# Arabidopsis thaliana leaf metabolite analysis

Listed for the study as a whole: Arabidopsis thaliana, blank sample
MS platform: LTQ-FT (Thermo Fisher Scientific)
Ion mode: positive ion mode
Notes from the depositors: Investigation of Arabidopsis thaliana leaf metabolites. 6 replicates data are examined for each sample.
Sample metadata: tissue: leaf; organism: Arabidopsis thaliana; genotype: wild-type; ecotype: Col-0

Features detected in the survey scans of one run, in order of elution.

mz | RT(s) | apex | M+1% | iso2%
953.428 | 445 | 1.2e4 | - | -
378.038 | 447 | 1.1e4 | - | -
308.002 | 448 | 3.3e4 | - | -
249.206 | 451 | 2.0e4 | - | -
310.000 | 451 | 1.1e4 | - | -
1146.752 | 451 | 8.4e3 | - | -
293.008 | 454 | 6.7e3 | - | -
321.962 | 456 | 9.8e3 | - | -
309.993 | 456 | 5.9e3 | - | -
380.032 | 457 | 2.3e4 | - | -
376.042 | 457 | 1.1e4 | - | -
810.385 | 457 | 4.9e3 | - | -
1140.597 | 458 | 3.8e3 | - | -
377.041 | 462 | 1.2e4 | - | -
236.184 | 463 | 2.3e4 | - | -
321.962 | 463 | 8.6e3 | - | -
235.183 | 464 | 1.5e4 | - | -
249.206 | 466 | 1.9e4 | - | -
609.264 | 468 | 9.4e3 | - | -
236.184 | 469 | 2.1e4 | - | -
1123.623 | 469 | 9.9e3 | - | -
379.038 | 470 | 7.9e3 | - | -
307.995 | 470 | 3.5e3 | - | -
1147.757 | 473 | 6.3e3 | - | -
249.206 | 475 | 2.5e4 | - | -
611.287 | 478 | 8.4e3 | - | -
236.184 | 479 | 1.9e4 | - | -
540.612 | 480 | 5.8e3 | - | -
308.002 | 481 | 3.7e4 | - | -
235.183 | 482 | 1.3e4 | - | -
376.031 | 483 | 6.3e3 | - | -
249.206 | 484 | 2.6e4 | - | -
379.038 | 484 | 1.4e4 | - | -
311.997 | 486 | 3.6e3 | - | -
376.041 | 490 | 1.0e4 | - | -
1124.627 | 490 | 6.9e3 | - | -
607.265 | 490 | 5.4e3 | - | -
609.264 | 491 | 7.0e3 | - | -
249.206 | 493 | 2.2e4 | - | -
811.418 | 496 | 4.1e4 | - | -
953.444 | 496 | 9.0e3 | - | -
1120.727 | 496 | 8.0e3 | - | -
810.386 | 496 | 6.6e3 | 86 | -
540.612 | 496 | 6.1e3 | - | -
309.998 | 499 | 4.0e4 | - | -
1141.657 | 500 | 1.0e4 | - | -
607.265 | 500 | 7.2e3 | - | -
1146.754 | 501 | 8.3e3 | - | -
378.028 | 502 | 6.4e3 | - | -
307.995 | 507 | 3.7e3 | - | -
810.387 | 508 | 4.6e3 | - | -
425.105 | 511 | 6.4e3 | - | -
376.042 | 511 | 1.1e4 | - | -
309.993 | 512 | 4.1e3 | - | -
610.293 | 518 | 4.4e3 | - | -
271.188 | 519 | 1.0e4 | - | -
540.946 | 519 | 9.4e3 | - | -
307.996 | 519 | 5.6e3 | - | -
249.206 | 521 | 1.9e4 | - | -
1126.688 | 523 | 9.4e3 | - | -
811.919 | 524 | 1.9e4 | - | -
309.998 | 526 | 2.9e4 | - | -
810.385 | 527 | 8.5e3 | - | -
309.992 | 527 | 5.3e3 | - | -
1123.622 | 529 | 1.0e4 | - | -
1147.759 | 530 | 5.4e3 | - | -
344.083 | 533 | 6.6e3 | - | -
377.041 | 535 | 9.6e3 | - | -
236.184 | 539 | 1.9e4 | - | -
1146.753 | 539 | 8.4e3 | - | -
810.888 | 539 | 5.1e3 | - | -
378.039 | 539 | 7.4e3 | - | -
1120.731 | 540 | 9.1e3 | - | -
307.997 | 540 | 7.4e3 | - | -
376.041 | 544 | 1.2e4 | - | -
1139.651 | 545 | 4.3e4 | 63 | 23
379.038 | 545 | 1.1e4 | - | -
309.004 | 545 | 9.9e3 | - | -
249.206 | 546 | 2.1e4 | - | -
611.287 | 552 | 7.7e3 | - | -
1124.625 | 552 | 7.4e3 | - | -
377.041 | 552 | 7.8e3 | - | -
425.105 | 555 | 9.8e3 | - | -
311.995 | 556 | 2.0e4 | - | -
810.388 | 556 | 8.5e3 | - | -
1125.684 | 557 | 3.8e4 | 26 | -
249.206 | 560 | 1.7e4 | - | -
1123.624 | 561 | 9.1e3 | 85 | -
810.446 | 566 | 6.1e3 | - | -
309.998 | 569 | 4.6e4 | 20 | -
607.265 | 569 | 9.9e3 | - | -
861.150 | 570 | 2.5e4 | - | -
928.016 | 570 | 1.8e4 | - | -
360.095 | 570 | 1.7e4 | - | -
249.206 | 570 | 1.6e4 | - | -
476.012 | 571 | 3.7e4 | - | -
875.104 | 571 | 3.6e4 | - | -
491.975 | 571 | 2.0e4 | - | -
931.080 | 571 | 1.3e4 | - | -
380.081 | 571 | 1.3e4 | - | -
